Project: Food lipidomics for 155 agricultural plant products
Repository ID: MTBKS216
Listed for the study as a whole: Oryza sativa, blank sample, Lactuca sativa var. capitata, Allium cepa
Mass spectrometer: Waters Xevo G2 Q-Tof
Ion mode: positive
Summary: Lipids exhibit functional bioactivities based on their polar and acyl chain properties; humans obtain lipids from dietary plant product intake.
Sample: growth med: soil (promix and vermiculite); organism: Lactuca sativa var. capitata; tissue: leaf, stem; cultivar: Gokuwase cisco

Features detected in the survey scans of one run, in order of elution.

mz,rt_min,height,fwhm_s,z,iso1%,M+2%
251.1657,0.39,4.4e2,2,-,-,-
237.1499,0.39,4.3e2,2,-,-,-
182.9895,0.40,4.6e2,4,-,-,-
226.1480,0.40,4.0e2,6,-,-,-
170.1266,0.40,4.3e2,4,-,-,-
139.1083,0.40,3.0e2,2,-,-,-
233.1527,0.40,5.2e2,7,-,-,-
245.1169,0.40,3.6e2,4,-,-,-
188.9550,0.41,7.3e2,2,-,-,-
257.1236,0.41,5.2e2,2,-,-,-
241.1472,0.41,3.1e2,4,-,-,-
213.1421,0.42,5.0e2,3,-,-,-
279.1035,0.42,3.2e2,2,-,-,-
182.9839,0.43,4.6e2,6,-,-,-
237.1472,0.43,3.4e2,3,-,-,-
228.1996,0.43,3.2e2,2,-,-,-
149.9303,0.43,6.0e2,4,-,-,-
170.1321,0.43,4.7e2,3,-,-,-
146.9842,0.43,3.4e2,4,-,-,-
197.1517,0.44,6.8e2,2,-,-,-
217.1507,0.44,4.5e2,2,-,-,-
180.1486,0.44,4.0e2,1,-,-,-
228.1941,0.44,4.6e2,5,-,-,-
292.2014,0.44,3.9e2,1,-,-,-
163.1085,0.44,3.0e2,3,-,-,-
182.1254,0.45,8.2e2,1,-,-,-
283.1785,0.45,6.7e2,5,-,-,-
139.1098,0.45,3.4e2,1,-,-,-
227.0998,0.45,3.4e2,2,-,-,-
257.1304,0.45,3.3e2,1,-,-,-
155.9757,0.45,2.8e2,2,-,-,-
137.1275,0.45,3.3e2,1,-,-,-
169.1333,0.46,3.2e2,3,-,-,-
255.1606,0.46,7.8e2,5,-,-,-
144.9813,0.46,7.6e2,4,-,-,-
149.0224,0.46,3.0e2,3,-,-,-
153.1246,0.47,3.4e2,2,-,-,-
283.1490,0.47,3.1e2,4,-,-,-
209.0592,0.48,5.5e2,5,-,-,-
237.1191,0.48,3.4e2,3,-,-,-
209.0557,0.49,5.7e2,2,-,-,-
293.2120,0.49,5.0e2,3,-,-,-
103.9532,0.49,3.9e2,1,-,-,-
182.1325,0.49,3.2e2,2,-,-,-
219.1713,0.49,2.8e2,2,-,-,-
170.1284,0.49,4.6e2,5,-,-,-
167.1036,0.49,2.9e2,3,-,-,-
179.1399,0.49,1.0e3,3,-,-,-
190.9555,0.49,7.7e2,5,-,-,-
195.1345,0.49,3.6e2,3,-,-,-
195.1435,0.50,3.1e2,2,-,-,-
255.1559,0.51,7.0e2,5,-,-,-
269.2018,0.51,4.1e2,2,-,-,-
197.1182,0.51,3.6e2,4,-,-,-
188.9590,0.52,6.8e2,3,-,-,-
155.9777,0.52,3.7e2,2,-,-,-
194.1272,0.52,3.2e2,2,-,-,-
161.1298,0.52,4.9e2,2,-,-,-
257.1910,0.53,4.6e2,3,-,-,-
205.1530,0.54,5.3e2,1,-,-,-
283.1805,0.54,5.6e2,2,-,-,-
199.1771,0.54,5.1e2,2,-,-,-
149.0198,0.54,3.4e2,2,-,-,-
317.2099,0.55,5.1e2,2,-,-,-
197.1103,0.55,4.1e2,1,-,-,-
177.0531,0.55,3.5e2,1,-,-,-
249.2055,0.56,1.2e3,4,1,16,-
194.1230,0.56,3.4e2,3,-,-,-
182.9828,0.56,5.7e2,2,-,-,-
157.0971,0.57,4.5e2,2,-,-,-
171.1415,0.58,3.7e2,2,-,-,-
155.9740,0.58,5.2e2,2,-,-,-
269.1959,0.58,4.5e2,4,-,-,-
190.9536,0.60,5.6e2,2,-,-,-
204.1419,0.60,3.5e2,2,-,-,-
188.9560,0.60,8.5e2,3,-,-,-
144.9821,0.61,9.2e2,13,-,-,-
147.9295,0.61,1.0e3,3,-,-,-
190.9591,0.61,6.8e2,4,-,-,-
226.2017,0.61,3.6e2,2,-,-,-
249.2046,0.61,9.5e2,2,-,-,-
155.9712,0.63,3.8e2,1,-,-,-
149.0209,0.63,3.4e2,2,-,-,-
295.2256,0.64,3.0e2,1,-,-,-
146.9805,0.65,4.9e2,4,-,-,-
214.1558,0.65,5.2e2,2,-,-,-
269.2027,0.67,1.0e3,2,-,-,-
188.9595,0.67,6.1e2,4,-,-,-
288.2939,0.67,2.9e2,3,-,-,-
197.0057,0.67,5.9e2,2,-,-,-
226.1926,0.67,4.0e2,2,-,-,-
190.9576,0.68,7.1e2,7,-,-,-
171.1427,0.68,4.1e2,2,-,-,-
146.9838,0.69,3.0e2,2,-,-,-
195.1345,0.69,9.9e2,1,-,-,-
343.2227,0.70,6.2e2,3,-,-,-
267.1889,0.70,5.0e2,2,-,-,-
155.9717,0.70,5.6e2,2,-,-,-
147.9289,0.72,6.4e2,2,-,-,-
195.1386,0.73,1.3e3,3,1,19,-
149.9308,0.74,8.5e2,16,-,-,-
190.9536,0.74,6.2e2,2,-,-,-
343.2288,0.76,5.1e2,5,-,-,-
244.2639,0.77,5.1e2,4,-,-,-
182.9820,0.77,3.5e2,5,-,-,-
202.1216,0.77,7.6e2,6,-,-,-
300.0924,0.77,7.2e2,5,-,-,-
218.1547,0.78,1.0e3,5,-,-,-
237.1842,0.78,5.0e2,2,-,-,-
233.1492,0.78,4.1e2,2,-,-,-
228.0620,0.78,3.1e2,5,-,-,-
144.9839,0.78,6.3e2,4,-,-,-
170.1309,0.78,4.6e2,2,-,-,-
216.0353,0.78,3.7e2,1,-,-,-
233.1557,0.79,5.6e2,3,-,-,-
177.1249,0.79,3.3e2,1,-,-,-
187.1477,0.79,4.5e2,3,-,-,-
221.1204,0.79,3.3e2,3,-,-,-
188.9492,0.79,3.1e2,3,-,-,-
147.9314,0.80,7.6e2,8,-,-,-
146.9825,0.80,5.0e2,2,-,-,-
237.1877,0.80,4.7e2,1,-,-,-
289.2897,0.80,4.2e2,3,-,-,-
155.9799,0.81,3.6e2,3,-,-,-
300.0978,0.81,7.1e2,3,-,-,-
146.9775,0.81,5.0e2,1,-,-,-
195.1405,0.81,4.6e2,2,-,-,-
187.1522,0.81,3.1e2,3,-,-,-
190.9580,0.82,6.2e2,3,-,-,-
144.9766,0.82,6.5e2,1,-,-,-
190.9621,0.82,5.6e2,4,-,-,-
149.0244,0.83,2.9e2,2,-,-,-
227.0645,0.83,1.5e3,8,1,13,-
237.1837,0.84,5.0e2,3,-,-,-
288.2893,0.84,1.3e3,6,-,-,-
149.9316,0.84,7.7e2,6,-,-,-
155.9763,0.85,3.8e2,4,-,-,-
188.9590,0.86,6.2e2,2,-,-,-
146.9827,0.86,4.2e2,2,-,-,-
275.2003,0.87,5.5e2,5,-,-,-
209.1921,0.87,6.8e2,3,-,-,-
135.1214,0.87,3.9e2,3,-,-,-
191.1816,0.88,4.0e2,2,-,-,-
188.9602,0.88,8.8e2,1,-,-,-
146.9790,0.89,3.7e2,2,-,-,-
170.1316,0.89,3.5e2,2,-,-,-
149.9292,0.90,6.8e2,2,-,-,-
135.1180,0.90,5.2e2,7,-,-,-
294.2164,0.91,7.5e2,8,-,-,-
147.9284,0.91,6.7e2,2,-,-,-
295.2097,0.91,3.4e2,1,-,-,-
170.1284,0.92,6.2e2,11,-,-,-
153.1300,0.92,8.3e2,2,-,-,-
182.9885,0.93,4.2e2,3,-,-,-
190.9582,0.94,9.4e2,6,-,-,-
275.1959,0.94,6.9e2,3,-,-,-
182.1263,0.94,5.1e2,4,-,-,-
197.0008,0.95,7.3e2,7,-,-,-
103.9526,0.95,3.0e2,2,-,-,-
188.9575,0.96,8.6e2,7,-,-,-
144.9830,0.96,8.4e2,16,-,-,-
277.1811,0.96,2.9e2,2,-,-,-
197.0037,0.97,5.8e2,3,-,-,-
294.2055,0.97,5.4e2,3,-,-,-
453.3229,0.99,3.2e2,2,-,-,-
149.9291,0.99,8.2e2,3,-,-,-
171.1501,1.00,3.7e2,1,-,-,-
452.3153,1.00,9.2e2,3,-,-,-
277.1838,1.00,3.0e2,2,-,-,-
452.3227,1.01,8.1e2,3,-,-,-
221.1189,1.01,6.4e2,5,-,-,-
219.1736,1.01,4.6e2,1,-,-,-
170.1219,1.02,3.0e2,2,-,-,-
599.4126,1.02,5.8e2,3,-,-,-
283.1786,1.04,4.1e2,2,-,-,-
279.0885,1.04,3.8e2,1,-,-,-
207.1582,1.04,3.0e2,3,-,-,-
147.9317,1.05,9.4e2,12,-,-,-
157.1240,1.05,6.1e2,2,-,-,-
182.9855,1.05,4.8e2,3,-,-,-
197.0019,1.05,4.1e2,2,-,-,-
171.1412,1.05,3.9e2,2,-,-,-
277.1786,1.05,3.8e2,3,-,-,-
171.1503,1.05,2.8e2,2,-,-,-
293.1789,1.05,2.8e2,4,-,-,-
149.0233,1.06,3.3e2,4,-,-,-
600.3912,1.06,3.2e2,2,-,-,-
633.4142,1.07,3.0e2,6,-,-,-
227.1629,1.08,3.1e2,2,-,-,-
155.9750,1.08,4.4e2,5,-,-,-
170.1269,1.09,9.1e2,1,-,-,-
203.1111,1.09,3.0e2,3,-,-,-
601.4199,1.10,5.3e2,2,-,-,-
309.2160,1.10,4.4e2,2,-,-,-
171.1489,1.12,2.9e2,2,-,-,-
207.1738,1.12,3.6e2,3,-,-,-
391.2671,1.13,6.9e2,4,-,-,-
373.2405,1.13,6.6e2,1,-,-,-
453.3036,1.13,3.8e2,2,-,-,-
199.1608,1.14,4.1e2,2,-,-,-
